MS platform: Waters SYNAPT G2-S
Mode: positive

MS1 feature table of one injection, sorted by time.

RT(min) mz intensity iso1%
2.31 187.087 5.1e3 -
2.31 181.123 3.2e3 -
2.31 360.148 2.5e3 -
2.31 103.054 2.5e3 -
2.31 159.092 1.9e3 -
2.31 269.173 1.8e3 -
2.31 176.071 1.4e3 -
2.31 342.137 1.1e3 -
2.31 173.118 8.7e2 -
2.32 399.106 4.2e3 -
2.32 435.126 2.1e3 -
2.32 139.075 2.1e3 -
2.32 167.070 1.7e3 -
2.32 249.111 1.5e3 -
2.32 383.131 1.0e3 -
2.32 166.123 4.7e2 -
2.34 123.044 6.6e3 -
2.34 450.139 4.1e3 -
2.34 251.128 3.1e3 -
2.34 282.132 2.2e3 -
2.34 188.107 1.9e3 -
2.34 429.171 1.2e3 -
2.34 242.138 1.2e3 -
2.34 285.130 9.4e2 -
2.34 222.113 6.6e2 -
2.34 265.142 5.3e2 -
2.34 283.151 4.4e2 -
2.36 163.039 5.6e3 -
2.36 554.222 4.0e3 -
2.36 211.131 3.5e3 -
2.36 162.092 3.2e3 -
2.36 293.149 2.5e3 -
2.36 205.097 2.1e3 -
2.36 107.049 1.6e3 -
2.36 238.108 1.5e3 -
2.36 255.120 1.4e3 -
2.36 311.146 1.4e3 -
2.36 309.131 1.2e3 -
2.36 237.110 1.1e3 -
2.36 313.143 1.1e3 -
2.36 219.101 1.1e3 -
2.36 332.156 9.8e2 -
2.36 350.124 8.9e2 -
2.36 221.079 8.0e2 -
2.36 133.065 6.5e2 -
2.36 337.174 6.5e2 -
2.36 215.106 5.1e2 -
2.37 399.162 2.2e3 -
2.37 146.060 2.2e3 -
2.37 136.076 1.9e3 -
2.37 259.144 1.9e3 -
2.37 147.117 1.7e3 -
2.37 211.108 7.6e2 -
2.37 360.212 7.0e2 -
2.37 292.118 6.9e2 -
2.37 325.161 6.3e2 -
2.37 211.169 5.7e2 -
2.37 157.101 4.9e2 -
2.37 294.133 4.3e2 -
2.37 302.106 4.2e2 -
2.39 275.100 3.0e3 -
2.39 225.124 2.3e3 -
2.39 195.100 1.2e3 -
2.39 285.113 1.0e3 -
2.39 375.143 8.4e2 -
2.39 162.055 7.7e2 -
2.39 177.055 7.4e2 -
2.39 236.129 6.4e2 -
2.41 266.137 8.5e3 -
2.41 111.080 6.7e3 -
2.41 180.139 6.4e3 -
2.41 109.101 5.9e3 -
2.41 151.112 3.7e3 -
2.41 425.177 3.3e3 26
2.41 174.091 2.9e3 -
2.41 170.081 2.9e3 -
2.41 123.117 2.8e3 -
2.41 297.168 2.1e3 -
2.41 348.184 2.1e3 -
2.41 207.065 1.7e3 -
2.41 424.161 1.5e3 -
2.41 178.123 1.4e3 -
2.41 223.134 1.3e3 -
2.41 427.193 1.2e3 -
2.41 250.108 5.0e2 -
2.41 443.170 4.9e2 -
2.41 169.085 4.8e2 -
2.41 159.081 4.2e2 -
2.43 175.148 2.7e3 -
2.43 135.044 2.3e3 -
2.43 131.049 2.2e3 -
2.43 233.154 2.0e3 -
2.43 177.128 1.2e3 -
2.43 284.092 8.9e2 -
2.43 239.164 6.2e2 -
2.43 149.133 6.1e2 -
2.43 423.163 5.5e2 -
2.43 267.158 5.3e2 -
2.43 169.098 4.9e2 -
2.45 224.128 6.7e3 -
2.45 469.073 5.9e3 -
2.45 252.160 3.6e3 -
2.45 304.120 1.8e3 -
2.45 243.065 1.7e3 -
2.45 322.132 1.7e3 -
2.45 235.107 1.6e3 -
2.45 371.167 1.4e3 -
2.45 239.090 7.9e2 -
2.47 426.175 6.2e3 25
2.47 149.096 5.6e3 -
2.47 264.121 5.1e3 24
2.47 127.112 3.0e3 -
2.47 120.081 1.4e3 -
2.47 206.118 5.5e2 -
2.49 182.129 3.5e3 -
2.49 245.092 2.2e3 -
2.49 241.105 2.0e3 -
2.49 408.163 1.8e3 -
2.49 246.073 1.2e3 -
2.49 355.173 1.1e3 -
2.49 281.116 6.9e2 -
2.49 311.184 6.3e2 -
2.49 236.091 6.2e2 -
2.49 248.132 5.1e2 -
2.49 308.150 4.5e2 -
2.51 178.086 6.6e3 11
2.51 150.092 5.3e3 10
2.51 369.152 3.1e3 33
2.51 132.081 2.5e3 -
2.51 224.092 1.7e3 -
2.51 325.174 1.4e3 -
2.51 328.176 1.2e3 -
2.51 287.056 7.9e2 -
2.51 279.159 6.3e2 -
2.51 134.096 5.2e2 -
2.52 196.095 5.6e3 -
2.52 371.175 4.3e3 -
2.52 181.086 3.8e3 -
2.52 223.096 3.4e3 -
2.52 452.155 1.9e3 -
2.52 285.076 1.5e3 -
2.52 228.160 8.1e2 -
2.52 457.109 7.6e2 -
2.52 243.120 7.5e2 -
2.52 245.118 4.8e2 -
2.52 153.054 4.6e2 -
2.54 471.089 9.8e3 24
2.54 212.128 9.0e3 -
2.54 487.063 5.0e3 -
2.54 373.146 4.9e3 -
2.54 107.049 4.1e3 -
2.54 179.034 3.4e3 -
2.54 123.044 2.9e3 -
2.54 157.122 2.8e3 -
2.54 156.065 2.4e3 -
2.54 148.039 2.0e3 -
2.54 431.096 1.7e3 -
2.54 259.097 1.7e3 -
2.54 153.018 1.7e3 -
2.54 139.112 1.6e3 -
2.54 166.123 1.6e3 -
2.54 155.107 1.5e3 -
2.54 279.133 1.3e3 -
2.54 212.059 1.2e3 -
2.54 268.095 8.7e2 -
2.56 477.102 5.6e3 -
2.56 242.139 4.0e3 -
2.56 201.112 2.2e3 -
2.56 192.102 1.9e3 -
2.56 315.143 1.8e3 -
2.56 227.070 1.7e3 -
2.56 183.101 1.7e3 -
2.56 151.039 1.6e3 -
2.56 343.187 1.5e3 -
2.56 287.092 1.4e3 -
2.56 129.067 1.4e3 -
2.56 401.119 1.1e3 -
2.56 372.236 9.9e2 -
2.56 164.107 4.9e2 -
2.57 385.146 3.5e3 -
2.57 214.144 2.2e3 -
2.57 224.128 2.1e3 -
2.57 131.049 1.1e3 -
2.57 240.160 9.1e2 -
2.57 177.055 7.9e2 -
2.57 231.102 7.4e2 -
2.57 161.060 4.6e2 -
2.57 215.143 4.3e2 -
2.59 226.144 8.7e3 -
2.59 337.213 3.4e3 -
2.59 248.127 2.5e3 -
2.59 191.070 2.5e3 -
2.59 180.139 1.7e3 -
2.59 225.110 1.6e3 -
2.59 265.155 1.5e3 -
2.59 520.180 1.3e3 -
2.59 194.118 1.2e3 -
2.59 120.081 1.0e3 -
2.59 344.149 1.0e3 -
2.59 327.123 8.0e2 -
